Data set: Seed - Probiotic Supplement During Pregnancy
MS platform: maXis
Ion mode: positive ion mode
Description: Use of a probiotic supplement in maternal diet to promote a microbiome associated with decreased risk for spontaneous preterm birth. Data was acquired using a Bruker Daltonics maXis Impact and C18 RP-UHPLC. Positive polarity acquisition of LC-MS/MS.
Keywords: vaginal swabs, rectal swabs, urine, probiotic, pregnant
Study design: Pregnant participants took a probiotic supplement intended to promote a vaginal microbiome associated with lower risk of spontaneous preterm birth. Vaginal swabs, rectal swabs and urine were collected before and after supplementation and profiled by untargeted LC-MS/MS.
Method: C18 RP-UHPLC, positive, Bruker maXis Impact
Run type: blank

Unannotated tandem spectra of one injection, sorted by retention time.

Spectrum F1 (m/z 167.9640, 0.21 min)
144.9503  0.04
138.9294  0.04
136.9333  0.14
128.9329  0.09
126.9381  0.17
121.9595  0.06
120.9839  0.03
110.9247  0.04
108.9271  0.06
107.9604  0.06
105.9645  0.20
102.9706  0.06
100.9400  0.04
98.9428  0.06
85.9639  0.04
84.9609  1.00
82.9474  0.04
82.0164  0.03
80.9329  0.06
66.9344  0.09
64.9381  0.14
63.9322  0.05

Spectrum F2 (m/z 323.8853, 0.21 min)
258.8900  0.10
242.8777  0.12
240.8772  0.17
236.8682  0.14
222.8567  0.30
220.8583  0.26
218.8596  0.22
216.9011  0.14
214.9009  0.18
198.8898  0.19
197.8952  0.10
196.8920  0.31
178.8662  0.31
177.8670  0.10
176.8687  0.36
174.8716  0.41
154.9330  0.13
128.9348  0.09
126.9384  0.16
110.9426  0.09
109.9597  0.10
84.9606  1.00

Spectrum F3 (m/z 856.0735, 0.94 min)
645.0166  0.05
644.0096  0.32
237.0642  0.03
236.0601  0.12
235.0581  1.00

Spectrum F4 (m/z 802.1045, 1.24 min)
644.0102  0.07
184.1017  0.04
183.1001  0.58
182.0871  0.12
181.0841  1.00
179.0697  0.03

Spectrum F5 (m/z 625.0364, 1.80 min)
623.0311  0.20
622.0289  1.00
558.0171  0.04
540.0071  0.10
477.9897  0.04
475.9946  0.03
455.9900  0.02
393.9706  0.02

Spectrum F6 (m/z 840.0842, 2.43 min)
645.0124  0.18
644.0110  1.00
222.0791  0.05
221.0785  0.48
220.0668  0.08
219.0634  0.98

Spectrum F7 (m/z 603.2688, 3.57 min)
433.1771  0.04
417.1750  0.05
416.1669  0.24
415.1646  1.00
397.1550  0.02
395.2050  0.10
264.0828  0.05
263.0811  0.39
246.0726  0.04
245.0696  0.45
233.0785  0.05
228.0625  0.05
227.0607  0.41
211.1708  0.02
181.0494  0.04

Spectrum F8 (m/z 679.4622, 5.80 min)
679.4609  1.00
677.3820  0.06
155.1066  0.05

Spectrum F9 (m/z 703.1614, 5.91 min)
701.3799  0.06
410.0563  0.07
409.0554  0.25
408.0596  0.22
407.0572  1.00
392.0470  0.04
391.0454  0.24
390.0481  0.13
389.2233  0.06
389.0463  0.67
387.2196  0.05
381.1223  0.04
371.0866  0.06
338.1009  0.04
337.1073  0.18
285.0700  0.05
267.0547  0.10
249.0420  0.05
178.9999  0.10
160.9917  0.07
149.0604  0.08
105.0327  0.05

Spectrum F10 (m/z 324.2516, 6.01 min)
324.2518  1.00
95.0870  0.03

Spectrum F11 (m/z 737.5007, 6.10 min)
737.5030  1.00
735.4771  0.10
735.4077  0.09
644.0089  0.10

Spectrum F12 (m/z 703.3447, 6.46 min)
700.4503  0.03
367.1379  0.02
366.1400  0.16
365.1368  0.57
363.2095  0.06
362.2010  0.25
361.1986  1.00

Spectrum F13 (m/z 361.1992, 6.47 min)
361.1988  1.00
317.2051  0.03
306.1385  0.03
305.1397  0.25

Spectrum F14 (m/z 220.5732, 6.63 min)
215.0243  0.22
204.9707  0.05
198.0153  0.08
197.0131  0.50
179.0022  0.58
165.9937  0.10
161.0983  0.06
160.9911  0.57
151.9754  0.05
147.9817  0.08
132.9739  0.05
108.9768  0.05
106.0376  0.09
105.0675  0.05
105.0348  1.00
93.0030  0.05
81.0350  0.06
77.0384  0.13

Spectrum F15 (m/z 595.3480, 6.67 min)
595.3478  1.00
593.6752  0.06
593.3459  0.05
592.4057  0.03
579.3881  0.02
566.0325  0.03
551.6574  0.06
507.2924  0.02
427.1085  0.02
407.1978  0.03
366.1325  0.03
365.1376  0.10
287.1451  0.02
199.0920  0.02
133.0856  0.03
124.0816  0.03
105.0366  0.02
89.0620  0.02

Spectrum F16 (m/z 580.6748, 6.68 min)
580.6723  1.00
578.9949  0.11
578.8746  0.03
578.6718  0.07
578.3613  0.08
527.2747  0.02
495.2663  0.02
451.2343  0.02
419.2209  0.02
365.1459  0.02
217.1214  0.03
133.0881  0.03

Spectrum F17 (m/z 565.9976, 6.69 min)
565.9949  1.00
564.3232  0.07
563.9949  0.09
563.3564  0.02
562.4001  0.02
522.3138  0.02
407.1956  0.02
371.1590  0.03
353.1812  0.02
321.2438  0.02
291.2311  0.03
227.1274  0.02
133.0885  0.04
89.0620  0.02

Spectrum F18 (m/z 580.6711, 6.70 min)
580.6729  1.00
578.9926  0.06
578.8643  0.18
578.6597  0.06
578.3632  0.26
578.3073  0.06
335.1625  0.06
319.2001  0.08
217.1263  0.08

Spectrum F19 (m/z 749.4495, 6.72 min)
749.4468  1.00
747.4374  0.01
746.9478  0.01
746.4462  0.01
706.3926  0.01
683.9074  0.01
683.4073  0.01
407.2094  0.01
335.2564  0.01
291.2336  0.01
247.2076  0.01
210.1160  0.01
207.1398  0.01
166.0921  0.01
155.0992  0.01
146.0946  0.01
133.0872  0.02
121.0646  0.01
102.0693  0.01
89.0603  0.02

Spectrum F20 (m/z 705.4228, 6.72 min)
705.4218  1.00
702.9116  0.01
702.4107  0.01
662.3683  0.01
366.1387  0.01
365.1375  0.02
291.2316  0.01
247.2075  0.01
177.1123  0.01
155.1026  0.01
133.0871  0.02
124.0829  0.01
121.0657  0.01
89.0607  0.01

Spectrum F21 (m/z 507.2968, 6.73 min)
507.2960  1.00
505.2883  0.30
233.0698  0.07
174.0717  0.05
121.0642  0.08

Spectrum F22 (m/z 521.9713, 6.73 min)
521.9716  1.00
520.2989  0.40
519.9643  0.20
519.3801  0.42
239.1654  0.14
121.0680  0.14

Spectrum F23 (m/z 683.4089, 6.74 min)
683.4085  1.00
680.9094  0.01
680.3995  0.01
640.3603  0.01
291.2319  0.01
247.2056  0.01
177.1129  0.01
133.0858  0.02
121.0647  0.01
89.0615  0.01

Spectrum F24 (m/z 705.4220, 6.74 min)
705.4214  1.00
703.4176  0.01
702.9220  0.01
702.4094  0.01
639.3810  0.01
366.1447  0.01
365.1375  0.02
177.1115  0.01
133.0846  0.01
89.0613  0.01

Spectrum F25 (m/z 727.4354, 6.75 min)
727.4337  1.00
724.4250  0.03
683.9092  0.01
683.4114  0.01
669.3857  0.02
661.8926  0.03
661.3907  0.03
291.2355  0.01
227.2016  0.01
227.1324  0.01
89.0612  0.01

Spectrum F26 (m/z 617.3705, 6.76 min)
617.3681  1.00
614.3658  0.01
574.8135  0.01
558.0198  0.07
540.0051  0.24
477.9890  0.10
475.9948  0.06
457.9860  0.01
455.9855  0.04
415.9742  0.03
413.9772  0.03
393.9705  0.05
353.9579  0.02
351.9608  0.02
333.9493  0.01
331.9530  0.03
291.2321  0.01
290.9285  0.01
289.9431  0.01
287.9510  0.01
133.0863  0.02
89.0602  0.01

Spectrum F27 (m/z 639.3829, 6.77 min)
639.3815  1.00
637.3829  0.01
636.8773  0.01
636.3729  0.02
596.3458  0.01
365.1366  0.05
291.2365  0.01
257.1399  0.01
227.2020  0.01
177.1148  0.01
133.0869  0.01
121.0645  0.01
102.0700  0.01
89.0603  0.01

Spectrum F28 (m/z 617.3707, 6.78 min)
617.3690  1.00
614.3582  0.01
558.0176  0.08
541.0088  0.01
540.0070  0.22
477.9895  0.07
475.9940  0.04
457.9862  0.01
455.9863  0.03
415.9715  0.02
413.9779  0.02
395.9687  0.01
393.9698  0.04
373.9615  0.01
351.9620  0.02
337.1051  0.01
331.9551  0.02
329.9580  0.01
290.9257  0.01
289.9435  0.02
247.2065  0.01
121.0654  0.01

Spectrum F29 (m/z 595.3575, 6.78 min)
595.3558  1.00
593.3489  0.01
592.8475  0.01
592.4119  0.01
592.3478  0.02
535.2995  0.01
517.2853  0.01
419.2276  0.01
375.2018  0.01
321.2413  0.01
321.1685  0.01
320.2287  0.01
319.2242  0.02
317.2093  0.01
315.1864  0.01
301.1413  0.04
247.2065  0.01
177.1116  0.01
155.0688  0.01
133.0874  0.01
121.0673  0.01
89.0611  0.01

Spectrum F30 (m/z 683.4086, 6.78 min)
683.4087  1.00
681.4493  0.02
681.4088  0.02
617.3664  0.01
405.2540  0.02
315.1850  0.02
301.1335  0.01
275.1485  0.01
133.0879  0.03

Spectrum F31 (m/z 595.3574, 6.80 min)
595.3560  1.00
593.3603  0.01
592.8516  0.01
592.3507  0.01
427.2065  0.01
419.2272  0.01
371.2673  0.01
319.2228  0.02
317.2093  0.01
301.1424  0.02
268.0965  0.01
262.9213  0.01
247.2056  0.01
227.2060  0.01
135.0793  0.01

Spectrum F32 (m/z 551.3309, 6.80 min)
551.3301  1.00
549.3680  0.01
549.3265  0.01
548.8317  0.01
548.3755  0.01
548.3202  0.02
451.2295  0.01
409.2159  0.01
301.1442  0.01
247.2045  0.01
228.2033  0.01
227.1991  0.01
227.1270  0.01
147.0813  0.01
122.0682  0.01
97.1061  0.01
89.0627  0.01

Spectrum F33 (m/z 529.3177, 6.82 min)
529.3160  1.00
527.8004  0.01
527.3099  0.02
526.8162  0.01
526.3039  0.01
507.2810  0.01
419.2307  0.01
395.2805  0.01
331.1684  0.01
301.1414  0.03
219.1702  0.01

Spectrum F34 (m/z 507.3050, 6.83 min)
507.3030  1.00
505.3031  0.04
504.7928  0.04
451.2218  0.02
155.0703  0.02

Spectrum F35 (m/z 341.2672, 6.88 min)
341.2664  1.00
339.1888  0.06
105.0342  0.09

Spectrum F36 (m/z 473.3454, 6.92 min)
473.3451  1.00

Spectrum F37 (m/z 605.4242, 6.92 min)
605.4237  1.00
603.3846  0.04
603.2023  0.05
602.8626  0.04
602.3610  0.02
602.2076  0.08
473.2214  0.02

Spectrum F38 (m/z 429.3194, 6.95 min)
429.3196  1.00
385.1796  0.01

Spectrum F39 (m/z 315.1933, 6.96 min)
315.1918  1.00
309.1420  0.05
289.1487  0.06
220.1746  0.07
219.1783  0.21
204.1488  0.07
184.0944  0.06
175.1474  0.06

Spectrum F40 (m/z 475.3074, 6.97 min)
475.3043  0.85
473.3461  1.00
472.3024  0.02
449.1609  0.03
431.1682  0.02
412.1362  0.02
349.1786  0.03
219.1759  0.06
133.0835  0.03

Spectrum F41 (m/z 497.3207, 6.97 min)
497.3187  1.00
495.3267  0.04
494.3167  0.03
433.1909  0.03
379.1648  0.03
151.0385  0.02

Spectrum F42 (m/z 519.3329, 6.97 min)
519.3322  1.00
517.3707  0.53
516.8245  0.02
516.3163  0.02
474.1887  0.01
472.1899  0.02
454.1746  0.02
449.1628  0.02
431.1516  0.01
343.2273  0.02
80.0564  0.02

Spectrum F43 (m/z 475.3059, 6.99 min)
475.3067  1.00
473.3473  0.50
472.8013  0.05
196.9385  0.02
131.0031  0.02

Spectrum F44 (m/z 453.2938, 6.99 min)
453.2924  1.00
451.3022  0.03
450.2839  0.03
385.1780  0.03
133.0866  0.04
89.0622  0.03

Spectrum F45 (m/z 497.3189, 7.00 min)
497.3181  1.00
494.8124  0.02
451.2083  0.02
433.1867  0.03
177.1107  0.02

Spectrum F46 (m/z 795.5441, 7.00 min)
795.5432  1.00
793.5300  0.01

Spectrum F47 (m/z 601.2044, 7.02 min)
601.2042  1.00
563.8555  0.01
481.1761  0.01
480.1700  0.04
479.2499  0.01
479.1664  0.13
437.1239  0.01
421.1290  0.01
409.1264  0.01
382.1017  0.05
381.0945  0.18
301.1393  0.01
300.2278  0.01
261.1082  0.01
234.0817  0.03
233.0792  0.24
171.0432  0.01
149.0625  0.01

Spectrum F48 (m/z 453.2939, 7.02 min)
453.2940  1.00
451.2856  0.03
450.7889  0.03
450.2901  0.06
325.2385  0.03
303.1849  0.03
131.0027  0.04
89.0621  0.03

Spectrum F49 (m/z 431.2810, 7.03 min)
431.2797  1.00
429.3200  0.13
428.7717  0.06
428.2680  0.05
304.1868  0.10
303.1873  0.24
286.1781  0.06
285.2413  0.05
285.1725  0.17
268.1740  0.07
267.1648  0.16
233.0671  0.06
182.9526  0.25
181.9571  0.06
90.9785  0.04

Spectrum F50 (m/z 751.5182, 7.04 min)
751.5179  1.00

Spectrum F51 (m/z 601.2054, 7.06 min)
601.2034  1.00
480.1709  0.04
479.1676  0.12
479.0648  0.01
382.0971  0.08
381.0951  0.35
381.0173  0.01
261.0980  0.01
235.0849  0.01
234.0838  0.06
233.0794  0.35
189.0147  0.01
105.0345  0.01
89.0610  0.01

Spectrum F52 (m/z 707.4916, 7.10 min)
707.4915  1.00

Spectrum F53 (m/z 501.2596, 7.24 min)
501.2597  1.00
499.3519  0.13
498.3646  0.05
445.1937  0.19
427.1855  0.08
401.2085  0.08
399.1919  0.21
389.1211  0.06
371.1277  0.29
345.1432  0.10
315.0563  0.07
215.0479  0.25

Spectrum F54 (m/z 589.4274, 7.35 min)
589.4294  1.00
395.3727  0.01
319.2285  0.01
263.1584  0.01
177.1275  0.04

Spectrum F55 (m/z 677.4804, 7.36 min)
677.4821  1.00
675.4244  0.02
184.0722  0.05

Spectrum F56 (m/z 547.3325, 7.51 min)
545.4039  0.19
510.2835  0.21
509.2787  1.00
487.2965  0.03
453.2166  0.06
432.2377  0.04
431.2341  0.09
376.1758  0.06
375.1724  0.28
319.1095  0.10
263.0482  0.02

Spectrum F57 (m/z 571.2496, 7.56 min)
571.2462  0.12
562.2640  0.04
561.2692  0.10
549.2734  0.03
543.2549  0.08
533.2675  0.03
532.2648  0.33
531.2613  1.00
526.2466  0.04
525.2430  0.09
510.2794  0.03
509.2829  0.03

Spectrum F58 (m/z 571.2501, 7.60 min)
571.2466  0.16
569.3962  0.02
562.2614  0.03
561.2635  0.11
549.2723  0.03
544.2560  0.02
543.2559  0.08
533.2663  0.03
532.2652  0.31
531.2614  1.00
526.2469  0.04
525.2460  0.10
509.2758  0.04
385.3160  0.03

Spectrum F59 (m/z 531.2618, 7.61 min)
531.2615  1.00
529.3671  0.03
488.3047  0.01
487.3102  0.01
432.2346  0.01
431.2327  0.03
393.1805  0.01
377.1815  0.01
376.1766  0.05
375.1736  0.18
320.1159  0.02
319.1133  0.07
263.0487  0.02

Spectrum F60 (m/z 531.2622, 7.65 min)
531.2621  1.00
529.3735  0.02
432.2401  0.03
431.2367  0.03
376.1761  0.05
375.1731  0.16
358.2325  0.01
354.2760  0.01
353.2643  0.02
320.1118  0.02
319.1100  0.06
263.0502  0.01
235.1302  0.01

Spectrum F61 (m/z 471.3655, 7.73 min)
471.3658  1.00
354.2646  0.06
353.2679  0.12
329.1766  0.06
313.2762  0.13
192.9787  0.08
191.9705  0.06
159.1175  0.07

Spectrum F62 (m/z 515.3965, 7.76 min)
515.3894  0.16
405.2548  0.11
388.2455  0.09
387.2430  0.42
369.2322  0.06
351.2626  0.13
350.7607  0.52
350.2580  1.00
332.2228  0.05
331.2168  0.37
313.2744  0.12
313.2050  0.29
295.1949  0.23
240.1488  0.11
231.1434  0.51
223.0498  0.39
149.0130  0.11
131.0030  0.16
121.0346  0.05
112.0295  0.26
109.1031  0.05
95.0863  0.06

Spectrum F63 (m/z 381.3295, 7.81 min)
381.3303  1.00
365.2936  0.07
364.3240  0.05
363.3211  0.13
347.2841  0.08
145.0444  0.16
129.0499  0.20
127.0322  0.08
111.0385  0.18
